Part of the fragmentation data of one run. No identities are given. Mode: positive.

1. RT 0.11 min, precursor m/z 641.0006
<pre>
266.926 33
293.996 22
366.923 23
371.079 21
440.881 26
469.041 25
483.239 22
538.004 26
602.026 100
</pre>

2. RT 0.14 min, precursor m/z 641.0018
<pre>
336.959 19
338.887 21
395.825 19
420.102 22
436.008 24
449.493 26
471.942 21
506.812 25
596.232 20
602.026 100
602.076 21
603.030 26
608.678 18
</pre>

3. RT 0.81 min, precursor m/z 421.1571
<pre>
160.072 6
204.064 12
222.073 100
223.076 11
</pre>

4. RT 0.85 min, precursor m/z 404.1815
<pre>
136.076 17
146.059 3
154.086 4
164.071 6
182.081 100
183.085 8
188.071 9
200.092 11
</pre>

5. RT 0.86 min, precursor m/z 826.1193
<pre>
146.061 3
188.071 31
205.096 10
622.028 100
623.034 13
</pre>

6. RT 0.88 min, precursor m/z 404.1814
<pre>
136.076 17
146.061 3
154.086 5
164.071 5
182.081 100
183.085 10
188.071 9
200.091 11
</pre>

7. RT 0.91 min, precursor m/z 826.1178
<pre>
188.070 33
189.072 5
205.098 6
622.028 100
623.034 15
</pre>

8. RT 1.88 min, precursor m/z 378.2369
<pre>
108.053 6
110.096 10
126.091 7
139.089 10
148.117 11
159.079 7
191.154 100
192.153 9
192.188 6
206.101 7
219.153 6
229.179 10
251.173 26
252.178 13
253.076 9
265.198 6
268.130 9
334.255 21
</pre>

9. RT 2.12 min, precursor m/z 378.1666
<pre>
145.100 12
146.059 10
161.098 14
174.111 8
186.130 10
187.086 21
200.132 11
227.153 10
232.075 8
245.165 100
285.791 9
289.153 67
290.158 31
290.178 29
291.194 10
311.952 9
334.179 18
361.144 11
</pre>

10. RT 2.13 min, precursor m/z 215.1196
<pre>
95.089 5
96.082 5
116.063 5
128.071 5
144.078 5
153.086 5
155.998 5
158.926 6
161.073 5
164.117 6
167.073 11
169.087 9
170.098 9
173.070 15
174.079 8
199.091 6
213.103 4
215.118 100
</pre>

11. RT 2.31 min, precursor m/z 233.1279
<pre>
99.044 4
111.084 5
133.040 5
145.062 5
161.104 7
167.920 4
171.065 6
171.093 5
171.106 6
173.101 5
187.132 4
189.135 7
192.102 5
192.134 7
205.097 13
207.144 5
231.103 5
233.128 100
</pre>

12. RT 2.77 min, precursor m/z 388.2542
<pre>
86.098 9
107.050 5
128.105 10
129.102 5
133.086 6
164.034 5
173.129 100
174.134 11
189.123 18
199.181 6
201.123 19
213.028 4
224.052 4
232.116 6
238.142 6
239.143 4
297.127 5
333.183 6
</pre>

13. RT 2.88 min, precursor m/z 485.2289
<pre>
122.095 10
180.101 65
181.108 23
182.119 18
257.167 13
294.149 27
295.157 41
296.160 16
298.145 9
316.178 15
317.187 11
329.186 8
350.205 13
351.204 9
363.208 20
408.206 14
423.228 100
424.230 21
</pre>

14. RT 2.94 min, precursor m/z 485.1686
<pre>
180.100 7
254.079 100
255.082 13
294.147 4
295.154 7
363.204 6
408.203 3
423.228 22
424.228 5
</pre>

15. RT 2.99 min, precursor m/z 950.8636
<pre>
138.056 31
168.065 29
171.066 41
186.072 10
189.074 33
190.078 7
204.090 11
318.121 100
319.126 19
392.158 27
393.161 15
457.101 6
506.185 29
507.185 16
580.221 7
709.260 6
783.313 7
784.310 13
</pre>

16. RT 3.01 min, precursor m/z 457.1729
<pre>
146.061 13
226.120 13
241.129 13
255.113 16
257.130 61
269.131 25
281.131 35
292.145 19
300.126 32
303.132 14
309.124 19
327.133 100
328.138 24
335.143 23
350.147 13
377.163 18
378.137 14
395.175 43
</pre>

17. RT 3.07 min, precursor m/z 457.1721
<pre>
155.045 22
212.105 28
254.116 13
255.115 16
257.128 64
258.136 19
281.128 24
285.123 45
290.126 12
300.125 29
303.130 13
309.122 24
327.133 100
328.139 19
335.154 17
349.166 17
350.152 16
395.171 29
</pre>

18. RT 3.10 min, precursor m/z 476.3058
<pre>
129.101 14
162.095 23
164.110 12
168.103 10
180.101 29
181.097 15
182.118 12
220.140 11
224.091 100
225.095 14
237.129 10
249.168 11
257.098 10
263.142 10
349.110 11
390.042 9
407.137 9
464.703 11
</pre>

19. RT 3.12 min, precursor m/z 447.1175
<pre>
120.081 5
127.036 4
129.102 7
158.094 6
185.103 7
196.122 5
197.124 4
201.117 4
255.107 4
348.087 100
349.089 17
350.096 5
374.066 63
390.040 43
391.044 9
408.054 76
409.055 20
410.056 4
</pre>

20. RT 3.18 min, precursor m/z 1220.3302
<pre>
390.039 40
392.057 35
408.055 90
409.060 22
536.102 100
552.097 31
554.116 52
555.109 23
714.154 87
715.153 25
716.156 23
876.203 82
877.205 30
878.209 25
1038.256 33
1039.264 21
1218.319 57
1220.330 66
</pre>

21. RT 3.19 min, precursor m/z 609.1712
<pre>
97.030 8
127.039 8
144.064 6
145.049 6
162.077 12
348.085 24
374.066 31
375.071 6
390.043 100
391.045 20
392.042 8
408.053 46
409.055 10
474.065 6
534.084 12
552.094 36
553.098 8
554.104 6
</pre>

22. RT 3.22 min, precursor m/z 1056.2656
<pre>
348.086 6
390.044 6
408.054 100
409.057 18
410.056 6
552.096 22
553.100 6
570.108 4
714.148 14
715.152 4
876.201 14
877.202 6
894.211 16
895.215 5
896.224 7
1038.257 5
1056.264 45
</pre>

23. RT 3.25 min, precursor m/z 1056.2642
<pre>
145.052 3
348.087 7
390.043 14
408.053 100
409.057 21
410.055 5
552.097 22
553.102 6
570.106 6
714.148 22
715.149 7
876.199 19
877.206 8
894.212 14
895.215 7
896.221 7
1038.250 8
1056.264 50
</pre>

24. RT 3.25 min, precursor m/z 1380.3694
<pre>
390.043 16
408.056 7
534.084 13
535.090 5
552.097 22
553.098 5
714.149 100
715.151 31
716.151 12
876.200 62
877.203 28
878.206 10
1038.254 29
1039.257 14
1200.307 16
1201.308 8
1362.360 5
1380.371 45
</pre>

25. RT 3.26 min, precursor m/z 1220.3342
<pre>
390.045 26
408.054 71
409.056 13
552.096 47
553.103 14
714.147 66
715.154 26
840.192 11
876.201 100
877.206 40
878.201 21
1038.252 40
1039.260 19
1040.254 9
1056.265 10
1058.281 16
1218.320 9
1220.331 72
</pre>

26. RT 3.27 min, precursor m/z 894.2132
<pre>
348.086 13
374.067 4
390.043 10
408.053 100
409.057 21
410.054 6
552.096 16
553.097 4
570.107 3
714.148 6
732.159 35
733.162 14
734.168 8
876.198 3
894.211 49
</pre>

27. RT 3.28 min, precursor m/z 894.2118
<pre>
348.086 13
374.066 4
390.044 10
408.053 100
409.056 22
410.054 6
552.096 15
553.099 4
714.147 5
732.159 26
733.163 8
734.174 14
735.176 3
894.212 31
</pre>

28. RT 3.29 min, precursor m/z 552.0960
<pre>
116.077 5
185.094 5
189.096 6
224.081 6
229.156 7
272.070 6
300.139 8
348.087 100
349.090 13
374.067 49
375.069 10
390.043 83
391.040 13
408.055 67
409.055 14
410.051 8
550.266 10
552.093 33
</pre>

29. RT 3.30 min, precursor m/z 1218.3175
<pre>
390.043 26
391.047 6
408.054 13
534.085 22
535.089 6
552.097 26
553.100 6
696.140 4
714.148 100
715.152 33
716.152 11
876.201 55
877.205 21
878.204 8
1038.254 20
1039.258 8
1200.307 5
1218.317 61
</pre>

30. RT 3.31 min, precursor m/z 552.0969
<pre>
128.068 6
130.085 6
201.003 6
228.130 6
348.087 79
349.089 34
374.065 48
375.070 11
390.043 100
391.047 30
392.046 9
398.160 6
408.054 73
409.054 16
410.076 7
470.269 5
550.274 6
552.094 44
</pre>

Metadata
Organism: Mus musculus
Mass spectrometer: impact
Sample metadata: extract: methanol-water (1:1); health: healthy; method: C18 RP-UHPLC, Bruker Maxis Impact, positive ESI; material: caecum tissue
Data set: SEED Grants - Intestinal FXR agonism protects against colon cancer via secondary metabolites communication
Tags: SEED Grants, Mouse, GNPS, Metabolomics
